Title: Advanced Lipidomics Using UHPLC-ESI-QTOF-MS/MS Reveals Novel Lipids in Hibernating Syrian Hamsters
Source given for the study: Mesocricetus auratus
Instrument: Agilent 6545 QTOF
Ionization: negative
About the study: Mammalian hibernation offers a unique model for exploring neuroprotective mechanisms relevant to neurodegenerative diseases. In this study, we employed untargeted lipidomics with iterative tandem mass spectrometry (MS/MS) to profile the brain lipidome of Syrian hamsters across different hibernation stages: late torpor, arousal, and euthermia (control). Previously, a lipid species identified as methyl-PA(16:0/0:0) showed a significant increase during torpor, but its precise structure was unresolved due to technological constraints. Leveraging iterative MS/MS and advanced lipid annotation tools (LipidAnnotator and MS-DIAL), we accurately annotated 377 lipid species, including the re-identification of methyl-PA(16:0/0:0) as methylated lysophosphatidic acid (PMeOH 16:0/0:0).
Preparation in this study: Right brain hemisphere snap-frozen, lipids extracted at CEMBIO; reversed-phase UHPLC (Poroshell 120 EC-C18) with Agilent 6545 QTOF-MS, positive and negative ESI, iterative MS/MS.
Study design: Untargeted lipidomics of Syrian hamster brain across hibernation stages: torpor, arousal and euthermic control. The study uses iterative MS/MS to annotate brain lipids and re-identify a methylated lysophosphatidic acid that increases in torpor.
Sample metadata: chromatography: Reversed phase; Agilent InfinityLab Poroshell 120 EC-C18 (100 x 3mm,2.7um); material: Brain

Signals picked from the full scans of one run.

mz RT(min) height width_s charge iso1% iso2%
227.164 0.99 6.8e2 4 - - -
427.270 0.99 6.8e2 5 - - -
423.238 0.99 6.6e2 13 - - -
174.041 0.99 6.3e2 8 - - -
265.180 0.99 6.2e2 5 - - -
339.253 0.99 3.8e3 3 1 24 -
291.197 0.99 3.5e3 3 1 16 -
357.264 0.99 3.4e3 3 1 23 -
315.252 0.99 3.3e3 3 - - -
536.298 0.99 3.0e3 3 1 41 23
61.989 0.99 2.6e3 10 - - -
355.248 0.99 2.4e3 5 1 29 -
465.263 0.99 2.3e3 2 - - -
255.196 0.99 2.2e3 3 - - -
341.232 0.99 2.2e3 3 1 27 -
357.227 0.99 2.1e3 4 1 29 53
375.220 0.99 1.9e3 4 - - -
253.180 0.99 1.9e3 3 - - -
397.259 0.99 1.9e3 3 - - -
385.259 0.99 1.8e3 3 1 31 -
371.243 0.99 1.7e3 6 1 27 -
522.282 0.99 1.7e3 3 1 50 -
373.259 0.99 1.6e3 3 - - -
552.294 0.99 1.6e3 3 1 45 -
293.211 0.99 1.4e3 9 - - -
305.214 0.99 1.4e3 2 - - -
377.232 0.99 1.4e3 12 - - -
506.252 0.99 1.2e3 5 1 41 -
443.264 0.99 1.2e3 4 - - -
538.278 0.99 1.2e3 3 1 47 -
381.264 0.99 1.1e3 2 - - -
534.284 0.99 1.0e3 3 - - -
479.301 0.99 1.0e3 3 - - -
413.254 0.99 9.4e2 3 - - -
373.202 0.99 9.2e2 3 - - -
554.309 0.99 8.9e2 7 - - -
284.191 0.99 8.6e2 3 - - -
447.305 0.99 8.4e2 4 - - -
467.302 0.99 8.4e2 4 - - -
409.260 0.99 8.4e2 4 - - -
